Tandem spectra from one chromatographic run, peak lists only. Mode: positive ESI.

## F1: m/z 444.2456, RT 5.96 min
185.1645 -> 194
213.1595 -> 224
305.2132 -> 243
326.2443 -> 628
398.2531 -> 998
398.7545 -> 410
422.2554 -> 999
422.7569 -> 474
423.2566 -> 166
444.2500 -> 222

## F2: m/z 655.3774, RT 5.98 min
111.0431 -> 66
131.0687 -> 70
133.0854 -> 999
177.1128 -> 401
221.1378 -> 83
243.1263 -> 101
331.1756 -> 73
371.2296 -> 85
422.2534 -> 69
425.1884 -> 70

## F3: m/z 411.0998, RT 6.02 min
128.0614 -> 48
129.0691 -> 170
134.0266 -> 71
157.0645 -> 999
158.0682 -> 114

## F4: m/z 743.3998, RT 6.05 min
133.0853 -> 236
177.1124 -> 99
221.1385 -> 29
349.1847 -> 19
732.4113 -> 36
732.9170 -> 23
740.3953 -> 30
740.9227 -> 44
741.4234 -> 26
743.4026 -> 999

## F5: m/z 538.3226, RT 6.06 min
133.0852 -> 999
134.0272 -> 266
177.1126 -> 626
374.1600 -> 539
390.1529 -> 382
392.1702 -> 479
399.2629 -> 413
399.7620 -> 272
525.1895 -> 682
536.2659 -> 432

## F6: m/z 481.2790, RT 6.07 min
133.0856 -> 999
177.1121 -> 399
195.1226 -> 106
221.1377 -> 89
239.1479 -> 131
283.1755 -> 101
371.2278 -> 114
477.2727 -> 105
477.7766 -> 125
481.2825 -> 133

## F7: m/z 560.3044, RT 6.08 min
102.0663 -> 213
124.0799 -> 286
133.0853 -> 999
146.0935 -> 182
155.0986 -> 325
177.1122 -> 618
199.1253 -> 277
221.1383 -> 252
243.1522 -> 123
560.3091 -> 130

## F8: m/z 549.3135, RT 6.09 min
133.0851 -> 353
144.0768 -> 55
177.1118 -> 141
269.1194 -> 65
525.2865 -> 59
545.2888 -> 92
545.6208 -> 81
545.9554 -> 59
547.2924 -> 999
547.6268 -> 853

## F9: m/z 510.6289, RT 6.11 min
133.0853 -> 999
155.0990 -> 62
175.0967 -> 64
177.1124 -> 404
195.1231 -> 81
221.1385 -> 85
239.1487 -> 70
283.1751 -> 85
327.2007 -> 70
371.2296 -> 72

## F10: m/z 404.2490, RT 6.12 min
100.1108 -> 218
133.0857 -> 62
156.1014 -> 59
188.0699 -> 102
213.1596 -> 75
311.2137 -> 289
311.7144 -> 75
325.0677 -> 114
340.2600 -> 72
404.2530 -> 999

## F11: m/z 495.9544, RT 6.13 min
133.0853 -> 999
177.1121 -> 380
185.1282 -> 216
284.1966 -> 108
388.2551 -> 102
491.8364 -> 500
492.3389 -> 853
492.8394 -> 256
493.3414 -> 101
495.9600 -> 129

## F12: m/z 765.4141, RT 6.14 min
131.0699 -> 98
133.0854 -> 999
134.0889 -> 76
175.0966 -> 73
177.1122 -> 448
221.1387 -> 97
239.1493 -> 76
283.1747 -> 67
327.2011 -> 75
765.4159 -> 767

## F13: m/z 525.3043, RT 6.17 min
131.0698 -> 79
133.0853 -> 999
177.1119 -> 420
221.1389 -> 86
239.1493 -> 81
283.1757 -> 70
327.2007 -> 62
371.2277 -> 60
415.2532 -> 63
525.3083 -> 164

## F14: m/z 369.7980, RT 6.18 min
100.1109 -> 500
117.0692 -> 999
122.0264 -> 228
128.1067 -> 148
129.0686 -> 201
143.0856 -> 163
161.0963 -> 139
169.1012 -> 468
229.1215 -> 146
368.1519 -> 134

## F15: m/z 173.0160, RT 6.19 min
98.9842 -> 89
106.9993 -> 109
115.0537 -> 450
116.0578 -> 109
117.0689 -> 999
127.0552 -> 115
128.0612 -> 365
129.0694 -> 101
132.0812 -> 71
155.0609 -> 75

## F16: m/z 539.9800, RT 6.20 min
133.0853 -> 999
134.0890 -> 73
175.0964 -> 71
177.1122 -> 423
195.1225 -> 64
221.1381 -> 95
283.1753 -> 75
371.2272 -> 66
415.2527 -> 66
539.9836 -> 200

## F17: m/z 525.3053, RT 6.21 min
131.0693 -> 87
133.0855 -> 999
134.0893 -> 76
177.1122 -> 391
221.1385 -> 133
239.1485 -> 74
283.1742 -> 95
327.2018 -> 83
371.2274 -> 75
525.3089 -> 129

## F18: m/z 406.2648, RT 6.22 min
100.1100 -> 54
102.0663 -> 64
133.0852 -> 94
142.0861 -> 40
155.0988 -> 40
313.2289 -> 168
313.7309 -> 84
340.2605 -> 49
397.7562 -> 65
406.2691 -> 999

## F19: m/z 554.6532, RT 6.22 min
131.0694 -> 75
133.0855 -> 999
134.0888 -> 69
175.0972 -> 65
177.1122 -> 447
221.1387 -> 111
283.1755 -> 61
327.2014 -> 78
371.2280 -> 60
554.6516 -> 130

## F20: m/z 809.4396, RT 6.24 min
113.0583 -> 62
133.0854 -> 999
175.0953 -> 66
177.1120 -> 481
221.1384 -> 89
265.1659 -> 66
287.1493 -> 75
327.2012 -> 63
463.2546 -> 71
809.4415 -> 675

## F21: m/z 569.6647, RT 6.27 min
113.0587 -> 65
133.0854 -> 999
134.0889 -> 83
175.0964 -> 64
177.1123 -> 429
221.1389 -> 113
239.1481 -> 69
326.2434 -> 123
426.2480 -> 80
569.6655 -> 130

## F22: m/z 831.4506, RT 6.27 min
113.0593 -> 97
131.0694 -> 84
133.0853 -> 999
134.0888 -> 81
175.0955 -> 92
177.1120 -> 483
221.1382 -> 119
371.2278 -> 68
463.2539 -> 73
831.4550 -> 591

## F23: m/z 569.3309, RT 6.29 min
131.0698 -> 65
133.0854 -> 999
155.0984 -> 59
175.0961 -> 63
177.1122 -> 395
221.1384 -> 111
283.1758 -> 65
371.2279 -> 66
459.2811 -> 65
569.3347 -> 182

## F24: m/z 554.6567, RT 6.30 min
131.0689 -> 84
133.0853 -> 999
134.0885 -> 77
177.1125 -> 440
195.1232 -> 85
221.1383 -> 133
239.1499 -> 98
283.1761 -> 88
327.2000 -> 82
554.6589 -> 142

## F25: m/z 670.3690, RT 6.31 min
102.0664 -> 173
124.0794 -> 128
133.0853 -> 673
155.0984 -> 223
177.1122 -> 450
199.1259 -> 86
221.1388 -> 150
243.1520 -> 95
265.1654 -> 80
670.3732 -> 999

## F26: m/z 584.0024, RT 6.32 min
131.0694 -> 80
133.0852 -> 999
134.0888 -> 63
155.0988 -> 67
175.0959 -> 58
177.1122 -> 448
221.1385 -> 117
239.1484 -> 60
283.1748 -> 60
584.0088 -> 125

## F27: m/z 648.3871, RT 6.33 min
102.0659 -> 109
117.0912 -> 110
124.0790 -> 105
133.0857 -> 999
155.0988 -> 157
177.1133 -> 367
199.1257 -> 140
221.1364 -> 213
265.1630 -> 129
605.9920 -> 125

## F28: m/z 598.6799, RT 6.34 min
131.0699 -> 77
133.0853 -> 999
155.0694 -> 52
175.0965 -> 51
177.1124 -> 398
195.1228 -> 58
221.1384 -> 117
283.1757 -> 65
415.2532 -> 53
598.6711 -> 100

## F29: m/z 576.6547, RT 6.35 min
133.0854 -> 999
147.0819 -> 140
155.0979 -> 107
166.0887 -> 93
177.1135 -> 433
188.1027 -> 99
221.1383 -> 168
525.2894 -> 98
575.0071 -> 95
576.6489 -> 339

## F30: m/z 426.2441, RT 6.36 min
122.0265 -> 462
134.0264 -> 755
232.1334 -> 462
250.1436 -> 882
274.1457 -> 329
292.1572 -> 999
335.2426 -> 333
398.2529 -> 336
398.7540 -> 399
426.2482 -> 320

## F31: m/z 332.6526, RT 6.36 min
129.0678 -> 419
129.1016 -> 330
130.0863 -> 379
147.1119 -> 951
157.0637 -> 999
171.1495 -> 560
183.0800 -> 467
213.1615 -> 552
260.1981 -> 387
270.1481 -> 375

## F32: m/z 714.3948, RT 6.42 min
124.0807 -> 158
133.0856 -> 903
146.0927 -> 151
155.0990 -> 230
177.1119 -> 644
199.1250 -> 197
221.1382 -> 225
243.1506 -> 133
430.1465 -> 340
714.4001 -> 999

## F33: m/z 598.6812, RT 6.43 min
133.0853 -> 407
177.1128 -> 218
221.1382 -> 91
239.1499 -> 40
311.1253 -> 999
312.1290 -> 160
352.1766 -> 85

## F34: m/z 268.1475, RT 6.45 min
105.0326 -> 999
106.0359 -> 65
123.0433 -> 225
137.0229 -> 86
179.0704 -> 105
229.0854 -> 71

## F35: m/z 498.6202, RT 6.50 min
102.0661 -> 290
124.0805 -> 300
133.0852 -> 999
144.0761 -> 503
155.0986 -> 253
166.0900 -> 469
177.1126 -> 659
188.1028 -> 350
210.1164 -> 306
221.1383 -> 302

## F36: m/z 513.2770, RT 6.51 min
124.0803 -> 333
133.0854 -> 999
144.0763 -> 545
155.0985 -> 301
166.0897 -> 526
177.1122 -> 778
188.1029 -> 533
210.1161 -> 287
221.1382 -> 346
513.2816 -> 699

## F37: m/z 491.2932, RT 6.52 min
102.0666 -> 331
124.0798 -> 444
133.0851 -> 999
146.0929 -> 391
155.0987 -> 488
177.1125 -> 723
199.1245 -> 314
221.1378 -> 368
459.1923 -> 313
488.1908 -> 310

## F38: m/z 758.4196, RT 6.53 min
102.0670 -> 149
117.0901 -> 153
133.0856 -> 999
155.0988 -> 260
177.1123 -> 522
199.1257 -> 173
221.1385 -> 280
243.1499 -> 114
265.1637 -> 170
758.4256 -> 624

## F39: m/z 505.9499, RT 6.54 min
102.0663 -> 363
124.0799 -> 396
133.0854 -> 999
146.0931 -> 249
155.0988 -> 519
177.1123 -> 855
199.1254 -> 301
221.1385 -> 428
243.1527 -> 169
265.1654 -> 108

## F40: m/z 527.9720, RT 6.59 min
124.0797 -> 229
133.0852 -> 999
144.0760 -> 381
155.0984 -> 251
166.0893 -> 350
177.1115 -> 404
188.1030 -> 390
210.1169 -> 202
221.1384 -> 345
508.2087 -> 272

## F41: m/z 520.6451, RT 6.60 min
102.0667 -> 292
124.0794 -> 321
133.0852 -> 999
146.0928 -> 190
155.0985 -> 430
177.1116 -> 634
199.1251 -> 384
221.1387 -> 340
243.1515 -> 177
265.1654 -> 166

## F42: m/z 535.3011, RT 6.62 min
102.0665 -> 320
124.0798 -> 377
133.0854 -> 999
146.0931 -> 209
155.0983 -> 472
177.1120 -> 718
199.1252 -> 335
221.1381 -> 338
243.1514 -> 244
265.1651 -> 123

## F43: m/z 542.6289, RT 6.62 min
102.0665 -> 294
124.0799 -> 392
133.0850 -> 999
144.0766 -> 441
146.0926 -> 308
155.0983 -> 283
166.0899 -> 384
177.1116 -> 704
188.1025 -> 296
221.1387 -> 286

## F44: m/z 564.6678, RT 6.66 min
102.0664 -> 272
124.0798 -> 345
133.0853 -> 999
146.0932 -> 212
155.0984 -> 389
177.1121 -> 687
199.1250 -> 313
221.1385 -> 407
243.1515 -> 186
265.1650 -> 187

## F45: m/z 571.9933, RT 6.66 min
102.0665 -> 230
124.0799 -> 240
133.0854 -> 999
144.0760 -> 483
155.0994 -> 259
166.0898 -> 516
177.1121 -> 644
188.1028 -> 371
210.1165 -> 301
221.1382 -> 332

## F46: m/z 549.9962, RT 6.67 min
102.0666 -> 247
124.0797 -> 293
133.0853 -> 999
146.0934 -> 176
155.0985 -> 580
177.1124 -> 822
199.1251 -> 363
221.1387 -> 402
243.1518 -> 225
265.1644 -> 177

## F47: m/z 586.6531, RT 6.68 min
102.0664 -> 222
124.0799 -> 251
133.0853 -> 868
144.0760 -> 377
166.0898 -> 460
177.1121 -> 572
188.1035 -> 417
210.1163 -> 291
221.1384 -> 249
586.6586 -> 999

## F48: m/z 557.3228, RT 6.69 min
102.0668 -> 263
124.0796 -> 365
133.0851 -> 999
146.0934 -> 362
155.0984 -> 275
166.0892 -> 241
168.1077 -> 242
177.1124 -> 756
188.1037 -> 406
221.1372 -> 323

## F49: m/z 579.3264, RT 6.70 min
102.0665 -> 324
124.0803 -> 406
133.0853 -> 999
146.0933 -> 260
155.0985 -> 481
177.1122 -> 761
199.1253 -> 362
221.1387 -> 449
243.1517 -> 255
265.1648 -> 199

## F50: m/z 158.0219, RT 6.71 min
103.0530 -> 129
115.0537 -> 849
116.0603 -> 55
117.0696 -> 999
127.0532 -> 128
128.0606 -> 288
155.0587 -> 132

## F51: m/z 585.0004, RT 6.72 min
102.0660 -> 362
124.0799 -> 387
133.0854 -> 999
144.0759 -> 445
155.0977 -> 340
166.0899 -> 429
177.1121 -> 791
188.1031 -> 428
221.1376 -> 496
303.0984 -> 321

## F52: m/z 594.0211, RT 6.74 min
102.0665 -> 258
124.0800 -> 338
133.0853 -> 999
146.0931 -> 202
155.0986 -> 432
177.1121 -> 773
199.1250 -> 320
221.1384 -> 392
243.1513 -> 213
265.1642 -> 184

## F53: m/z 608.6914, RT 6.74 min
102.0664 -> 278
124.0799 -> 323
133.0853 -> 999
146.0933 -> 203
155.0987 -> 374
177.1122 -> 651
199.1252 -> 283
221.1386 -> 362
243.1513 -> 219
265.1644 -> 143

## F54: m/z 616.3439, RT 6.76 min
133.0853 -> 999
144.0762 -> 480
155.0985 -> 233
166.0899 -> 495
177.1124 -> 735
188.1030 -> 433
210.1161 -> 254
221.1383 -> 366
232.1299 -> 248
616.3448 -> 480

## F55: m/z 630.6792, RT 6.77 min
124.0799 -> 180
133.0853 -> 735
144.0763 -> 424
166.0901 -> 362
177.1121 -> 495
188.1031 -> 285
210.1167 -> 280
221.1386 -> 256
326.1584 -> 204
630.6853 -> 999

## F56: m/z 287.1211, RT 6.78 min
97.0267 -> 250
115.0522 -> 407
129.0682 -> 229
134.0450 -> 523
135.1172 -> 334
211.1443 -> 302
222.0938 -> 197
225.0906 -> 999
226.0935 -> 311
240.1150 -> 424

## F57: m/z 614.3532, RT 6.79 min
124.0800 -> 319
133.0861 -> 999
144.0764 -> 353
155.0989 -> 279
166.0901 -> 355
177.1123 -> 577
188.1030 -> 411
199.1256 -> 285
221.1392 -> 250
232.1299 -> 292

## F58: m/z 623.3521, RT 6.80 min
102.0663 -> 327
124.0797 -> 313
133.0854 -> 999
146.0932 -> 211
155.0983 -> 418
177.1123 -> 701
199.1255 -> 292
221.1383 -> 431
243.1523 -> 245
265.1646 -> 204

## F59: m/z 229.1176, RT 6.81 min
95.0589 -> 263
112.0207 -> 220
117.0689 -> 999
120.0438 -> 524
125.0705 -> 194
129.0685 -> 349
131.0840 -> 209
141.0714 -> 200
178.0308 -> 304
190.0325 -> 412

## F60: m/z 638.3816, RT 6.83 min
102.0663 -> 286
124.0797 -> 282
133.0852 -> 999
146.0932 -> 196
155.0984 -> 387
177.1121 -> 670
199.1252 -> 302
221.1388 -> 386
243.1523 -> 177
265.1657 -> 213

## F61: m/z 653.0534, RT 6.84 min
102.0665 -> 275
124.0799 -> 295
133.0854 -> 999
146.0930 -> 208
155.0987 -> 387
177.1123 -> 769
199.1252 -> 350
221.1382 -> 415
243.1516 -> 214
265.1646 -> 187

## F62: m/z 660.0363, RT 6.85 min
133.0855 -> 999
144.0764 -> 475
166.0903 -> 548
177.1122 -> 675
188.1028 -> 356
199.1248 -> 233
210.1164 -> 286
221.1392 -> 331
232.1296 -> 275
660.0369 -> 663

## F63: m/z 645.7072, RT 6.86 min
102.0665 -> 285
124.0800 -> 307
133.0853 -> 999
144.0760 -> 396
155.0987 -> 326
166.0898 -> 503
177.1114 -> 740
188.1027 -> 445
221.1381 -> 573
254.1417 -> 257

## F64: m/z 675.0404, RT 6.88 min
124.0799 -> 259
133.0853 -> 999
144.0761 -> 481
146.0929 -> 245
166.0898 -> 451
177.1118 -> 687
188.1034 -> 521
210.1162 -> 359
221.1384 -> 361
675.0453 -> 597

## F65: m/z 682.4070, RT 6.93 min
102.0663 -> 324
124.0797 -> 497
133.0853 -> 999
146.0926 -> 290
155.0985 -> 448
177.1127 -> 848
199.1253 -> 297
221.1377 -> 534
243.1526 -> 290
265.1644 -> 266

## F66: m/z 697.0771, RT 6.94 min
102.0667 -> 246
124.0800 -> 326
133.0854 -> 999
146.0932 -> 273
155.0982 -> 399
177.1124 -> 870
199.1262 -> 389
221.1382 -> 562
243.1511 -> 285
265.1654 -> 232

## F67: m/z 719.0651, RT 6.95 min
124.0805 -> 224
133.0853 -> 999
144.0765 -> 392
166.0902 -> 397
177.1122 -> 587
188.1031 -> 392
210.1161 -> 200
221.1393 -> 218
232.1297 -> 221
719.0729 -> 858

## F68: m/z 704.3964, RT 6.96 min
124.0793 -> 252
133.0856 -> 999
144.0771 -> 322
166.0898 -> 303
177.1115 -> 677
188.1027 -> 216
210.1148 -> 239
221.1389 -> 344
287.1285 -> 457
704.3992 -> 303

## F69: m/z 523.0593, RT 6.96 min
102.0666 -> 425
124.0797 -> 475
133.0853 -> 999
146.0933 -> 363
155.0985 -> 395
168.1068 -> 147
177.1121 -> 757
199.1247 -> 284
221.1382 -> 284
243.1511 -> 120

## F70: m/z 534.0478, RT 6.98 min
102.0666 -> 394
124.0800 -> 495
133.0855 -> 999
146.0933 -> 362
155.0986 -> 412
168.1068 -> 172
177.1123 -> 706
199.1250 -> 249
221.1386 -> 273
265.1648 -> 145

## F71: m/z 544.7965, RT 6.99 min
102.0664 -> 404
124.0801 -> 490
133.0853 -> 999
146.0933 -> 283
155.0985 -> 378
168.1070 -> 145
177.1121 -> 636
199.1253 -> 287
221.1383 -> 299
243.1515 -> 139

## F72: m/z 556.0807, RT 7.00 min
102.0662 -> 400
124.0798 -> 536
133.0853 -> 999
146.0933 -> 344
155.0984 -> 389
177.1120 -> 733
199.1248 -> 249
221.1382 -> 339
243.1510 -> 166
265.1642 -> 170

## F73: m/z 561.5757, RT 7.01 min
102.0664 -> 390
124.0801 -> 478
133.0854 -> 999
144.0762 -> 299
146.0934 -> 337
155.0987 -> 342
166.0897 -> 349
177.1122 -> 643
188.1027 -> 292
221.1383 -> 339

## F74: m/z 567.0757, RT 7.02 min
102.0665 -> 432
124.0798 -> 484
133.0854 -> 999
146.0933 -> 314
155.0984 -> 425
168.1068 -> 162
177.1121 -> 717
199.1250 -> 267
221.1385 -> 342
243.1510 -> 172

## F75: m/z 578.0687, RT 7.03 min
102.0664 -> 431
124.0798 -> 461
133.0853 -> 999
144.0766 -> 178
146.0932 -> 348
155.0986 -> 359
168.1069 -> 192
177.1121 -> 661
199.1250 -> 210
221.1386 -> 296

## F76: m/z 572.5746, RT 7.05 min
102.0665 -> 375
124.0799 -> 494
133.0852 -> 999
144.0761 -> 298
146.0930 -> 309
155.0984 -> 383
166.0897 -> 308
177.1121 -> 724
199.1250 -> 271
221.1382 -> 340

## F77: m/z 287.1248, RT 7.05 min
98.9812 -> 298
105.0310 -> 331
120.0800 -> 288
160.0394 -> 298
190.0312 -> 307
211.1448 -> 778
212.1456 -> 274
272.0318 -> 269
285.1090 -> 735
285.1484 -> 999

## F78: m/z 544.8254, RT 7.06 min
102.0666 -> 584
124.0805 -> 486
133.0857 -> 999
146.0924 -> 471
147.0793 -> 202
155.0981 -> 340
168.1072 -> 249
177.1124 -> 845
199.1260 -> 334
221.1384 -> 390

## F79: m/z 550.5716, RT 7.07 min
102.0660 -> 291
124.0793 -> 374
133.0853 -> 999
144.0768 -> 153
146.0925 -> 188
155.0990 -> 298
168.1069 -> 202
177.1121 -> 540
199.1237 -> 206
243.1496 -> 188

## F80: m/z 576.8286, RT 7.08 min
102.0664 -> 351
124.0800 -> 431
133.0854 -> 999
146.0937 -> 298
155.0983 -> 355
177.1122 -> 619
199.1252 -> 258
221.1382 -> 305
243.1520 -> 183
265.1646 -> 139

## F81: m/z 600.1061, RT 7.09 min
102.0663 -> 384
124.0798 -> 472
133.0854 -> 999
146.0932 -> 327
155.0984 -> 366
177.1123 -> 691
199.1251 -> 295
221.1381 -> 374
243.1512 -> 198
265.1645 -> 169

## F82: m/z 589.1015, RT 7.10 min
102.0663 -> 432
124.0796 -> 390
133.0854 -> 999
146.0930 -> 346
155.0986 -> 372
168.1066 -> 168
177.1122 -> 675
199.1251 -> 298
221.1382 -> 397
243.1512 -> 195

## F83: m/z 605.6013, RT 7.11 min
102.0663 -> 388
124.0799 -> 350
133.0854 -> 999
144.0766 -> 257
146.0935 -> 252
155.0989 -> 315
166.0903 -> 278
177.1122 -> 655
188.1027 -> 215
221.1383 -> 341

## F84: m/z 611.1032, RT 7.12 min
102.0665 -> 364
124.0800 -> 472
133.0854 -> 999
146.0933 -> 341
155.0986 -> 405
168.1072 -> 195
177.1121 -> 722
199.1252 -> 279
221.1384 -> 354
243.1509 -> 207

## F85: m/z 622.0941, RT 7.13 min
102.0664 -> 374
124.0800 -> 410
133.0853 -> 999
146.0931 -> 323
155.0984 -> 354
168.1067 -> 174
177.1119 -> 635
199.1247 -> 243
221.1383 -> 356
265.1644 -> 175

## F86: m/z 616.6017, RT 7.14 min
102.0665 -> 323
124.0799 -> 417
133.0853 -> 999
146.0935 -> 283
155.0983 -> 313
166.0901 -> 267
177.1121 -> 732
188.1028 -> 263
199.1247 -> 289
221.1381 -> 366

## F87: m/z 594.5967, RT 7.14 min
102.0668 -> 359
124.0799 -> 403
133.0851 -> 999
146.0936 -> 380
155.0988 -> 411
166.0900 -> 232
168.1069 -> 223
177.1120 -> 824
199.1246 -> 275
221.1379 -> 434

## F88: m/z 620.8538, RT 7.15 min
102.0661 -> 331
124.0798 -> 420
133.0853 -> 999
146.0931 -> 314
155.0986 -> 306
177.1121 -> 561
199.1251 -> 281
221.1385 -> 348
243.1509 -> 175
265.1641 -> 189

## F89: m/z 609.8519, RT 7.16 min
102.0664 -> 343
124.0802 -> 561
133.0852 -> 999
146.0928 -> 380
155.0982 -> 337
168.1067 -> 235
177.1120 -> 728
199.1246 -> 338
221.1382 -> 429
265.1649 -> 225

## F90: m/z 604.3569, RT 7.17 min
102.0663 -> 425
124.0798 -> 564
133.0854 -> 999
144.0768 -> 286
146.0929 -> 337
155.0985 -> 386
168.1069 -> 230
177.1125 -> 681
199.1254 -> 265
221.1384 -> 397

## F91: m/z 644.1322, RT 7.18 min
102.0663 -> 367
124.0798 -> 417
133.0854 -> 999
146.0935 -> 294
155.0985 -> 354
177.1121 -> 712
199.1251 -> 325
221.1383 -> 399
243.1512 -> 209
265.1642 -> 201

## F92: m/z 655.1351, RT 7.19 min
102.0665 -> 313
124.0800 -> 446
133.0854 -> 999
146.0933 -> 281
155.0984 -> 342
177.1120 -> 699
199.1251 -> 251
221.1382 -> 318
243.1510 -> 182
265.1647 -> 199

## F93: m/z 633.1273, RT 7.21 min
102.0664 -> 259
124.0800 -> 517
133.0854 -> 999
146.0930 -> 376
155.0981 -> 362
177.1121 -> 741
199.1263 -> 178
221.1388 -> 382
243.1518 -> 175
265.1643 -> 210

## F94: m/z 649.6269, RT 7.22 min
102.0660 -> 419
124.0802 -> 427
133.0854 -> 999
144.0764 -> 304
146.0932 -> 404
155.0986 -> 341
166.0896 -> 259
168.1068 -> 261
177.1123 -> 779
221.1380 -> 351

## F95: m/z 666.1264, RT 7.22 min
102.0663 -> 307
124.0798 -> 423
133.0854 -> 999
146.0931 -> 360
155.0985 -> 370
177.1122 -> 790
199.1250 -> 312
221.1380 -> 412
243.1523 -> 185
265.1642 -> 195

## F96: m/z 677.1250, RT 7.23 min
102.0664 -> 366
124.0798 -> 410
133.0853 -> 999
146.0935 -> 304
155.0985 -> 354
168.1070 -> 187
177.1120 -> 752
199.1247 -> 203
221.1384 -> 437
243.1515 -> 229

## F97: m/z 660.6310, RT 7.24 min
102.0668 -> 238
124.0799 -> 377
133.0853 -> 999
146.0932 -> 350
155.0982 -> 265
166.0906 -> 174
168.1076 -> 180
177.1121 -> 540
199.1256 -> 165
221.1378 -> 191

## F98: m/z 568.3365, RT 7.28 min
102.0664 -> 509
124.0801 -> 542
133.0854 -> 999
146.0933 -> 379
155.0985 -> 354
168.1069 -> 185
177.1121 -> 647
199.1249 -> 220
221.1383 -> 325
243.1510 -> 150

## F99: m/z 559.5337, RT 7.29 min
102.0664 -> 511
124.0799 -> 616
133.0853 -> 999
144.0763 -> 143
146.0932 -> 370
155.0986 -> 355
168.1065 -> 195
177.1120 -> 661
199.1247 -> 266
221.1381 -> 344

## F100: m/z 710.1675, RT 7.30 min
102.0662 -> 356
124.0802 -> 330
133.0854 -> 999
146.0934 -> 270
155.0985 -> 336
166.0898 -> 161
177.1123 -> 714
199.1252 -> 212
221.1381 -> 350
265.1646 -> 244

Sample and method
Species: Photorhabdus or Xenorhabdus
Mass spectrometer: impact
Preparation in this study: Bacterial cultures grown in two media, extracted with methanol, analysed by LC-MS/MS on a Bruker impact qTOF.
This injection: extract: methanol; material: bacterial culture extract; method: Bruker impact qTOF LC-MS/MS
Title: PhotoXeno Thai screen
Tags: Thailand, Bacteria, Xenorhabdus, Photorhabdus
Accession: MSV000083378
